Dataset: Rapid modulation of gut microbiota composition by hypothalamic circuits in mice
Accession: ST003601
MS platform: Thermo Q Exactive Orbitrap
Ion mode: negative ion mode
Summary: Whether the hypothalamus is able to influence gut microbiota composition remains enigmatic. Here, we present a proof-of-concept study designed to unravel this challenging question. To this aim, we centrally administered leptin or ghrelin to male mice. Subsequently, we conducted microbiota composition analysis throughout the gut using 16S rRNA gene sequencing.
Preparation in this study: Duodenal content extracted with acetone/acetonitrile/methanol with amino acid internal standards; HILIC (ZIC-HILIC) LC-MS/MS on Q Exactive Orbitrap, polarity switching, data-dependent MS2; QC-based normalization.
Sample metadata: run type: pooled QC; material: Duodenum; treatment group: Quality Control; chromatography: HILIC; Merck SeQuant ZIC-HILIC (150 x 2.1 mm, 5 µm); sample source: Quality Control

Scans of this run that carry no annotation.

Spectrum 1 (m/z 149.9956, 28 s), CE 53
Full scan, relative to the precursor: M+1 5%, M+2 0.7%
STRONG: 74.907; 106.006; 144.917; 149.996.

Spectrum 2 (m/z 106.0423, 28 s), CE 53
STRONG: 53.385; 56.707; 77.343; 77.946; 88.776; 91.993.

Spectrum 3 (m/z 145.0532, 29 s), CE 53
WEAK: 80.996; 91.990; 116.930; 132.924. STRONG: 99.927; 100.935; 115.922.

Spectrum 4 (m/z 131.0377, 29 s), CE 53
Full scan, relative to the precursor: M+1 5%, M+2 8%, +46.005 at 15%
STRONG: 65.584; 65.863; 76.933; 78.685; 81.859; 86.941; 93.450; 125.043.

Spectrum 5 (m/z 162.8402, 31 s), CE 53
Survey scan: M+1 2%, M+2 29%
WEAK: 118.995. STRONG: 61.988; 162.840.

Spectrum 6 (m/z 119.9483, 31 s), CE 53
STRONG: 61.988.

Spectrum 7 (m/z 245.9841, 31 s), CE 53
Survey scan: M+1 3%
STRONG: 61.988.

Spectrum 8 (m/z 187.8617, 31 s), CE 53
WEAK: 91.990; 120.032; 174.169. STRONG: 61.988; 141.870; 159.880.

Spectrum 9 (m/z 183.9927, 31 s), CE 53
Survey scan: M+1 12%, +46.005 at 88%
WEAK: 91.992; 112.987; 137.906. STRONG: 68.996; 69.999; 113.990.

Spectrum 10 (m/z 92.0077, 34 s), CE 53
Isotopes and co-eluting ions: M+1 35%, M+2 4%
STRONG: 56.393; 62.301; 72.768; 81.219; 81.445; 84.905; 85.150.

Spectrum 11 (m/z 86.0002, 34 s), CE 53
WEAK: 63.352; 63.659; 71.981; 76.229; 80.410. STRONG: 86.000.

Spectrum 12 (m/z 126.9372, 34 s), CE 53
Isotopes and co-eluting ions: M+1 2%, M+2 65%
WEAK: 51.716; 68.189; 92.793; 95.170; 118.173. STRONG: 82.947.

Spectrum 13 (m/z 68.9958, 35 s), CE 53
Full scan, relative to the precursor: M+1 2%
STRONG: 51.404; 54.406.

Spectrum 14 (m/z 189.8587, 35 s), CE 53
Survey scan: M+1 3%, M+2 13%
WEAK: 139.016. STRONG: 61.988; 143.867; 161.877.

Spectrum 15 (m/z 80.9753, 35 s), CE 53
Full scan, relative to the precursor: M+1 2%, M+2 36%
STRONG: 50.779; 62.632; 64.163.

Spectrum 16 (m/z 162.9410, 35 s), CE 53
WEAK: 118.994. STRONG: 61.988.

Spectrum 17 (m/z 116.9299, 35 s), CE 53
WEAK: 73.030; 90.011. STRONG: 99.927; 116.930.

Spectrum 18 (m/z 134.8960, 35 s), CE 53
STRONG: 65.015; 91.992; 92.026; 99.927; 134.896.

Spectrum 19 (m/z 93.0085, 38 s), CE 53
STRONG: 64.007; 65.015; 65.886; 65.998; 93.010.

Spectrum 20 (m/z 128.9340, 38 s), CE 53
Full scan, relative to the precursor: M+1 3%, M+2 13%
WEAK: 56.474; 80.903. STRONG: 63.343; 84.944; 90.341; 91.991; 96.364.

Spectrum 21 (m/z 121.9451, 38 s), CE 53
WEAK: 63.993; 78.342; 84.914; 94.822; 96.497; 99.657. STRONG: 61.988.

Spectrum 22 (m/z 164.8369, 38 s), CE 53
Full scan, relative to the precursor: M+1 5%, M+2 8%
STRONG: 61.988; 65.999; 91.990; 122.897; 164.837.

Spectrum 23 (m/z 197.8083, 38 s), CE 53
STRONG: 61.988; 68.996; 73.954; 80.965; 91.993; 160.844; 162.840; 197.810.

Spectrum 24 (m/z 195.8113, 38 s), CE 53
STRONG: 61.989; 154.194; 160.843; 192.236; 195.812.

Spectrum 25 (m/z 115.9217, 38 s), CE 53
STRONG: 62.119; 65.941; 75.333; 78.637; 100.653.

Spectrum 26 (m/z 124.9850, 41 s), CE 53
WEAK: 52.497; 52.562; 55.132; 67.468; 67.743; 71.381; 71.989; 72.132; 99.718. STRONG: 61.988; 96.961.

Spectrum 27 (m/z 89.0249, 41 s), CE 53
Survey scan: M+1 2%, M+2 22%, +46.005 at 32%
STRONG: 53.984; 54.057; 66.065; 89.025.

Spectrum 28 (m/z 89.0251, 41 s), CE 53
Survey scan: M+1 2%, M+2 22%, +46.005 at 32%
STRONG: 60.046; 66.664; 76.501; 89.025.

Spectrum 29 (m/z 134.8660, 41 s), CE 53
WEAK: 91.991. STRONG: 92.026; 99.927; 134.867.

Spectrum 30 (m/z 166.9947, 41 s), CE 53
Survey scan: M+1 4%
STRONG: 51.188; 68.774; 68.996; 77.941; 91.991; 118.559.
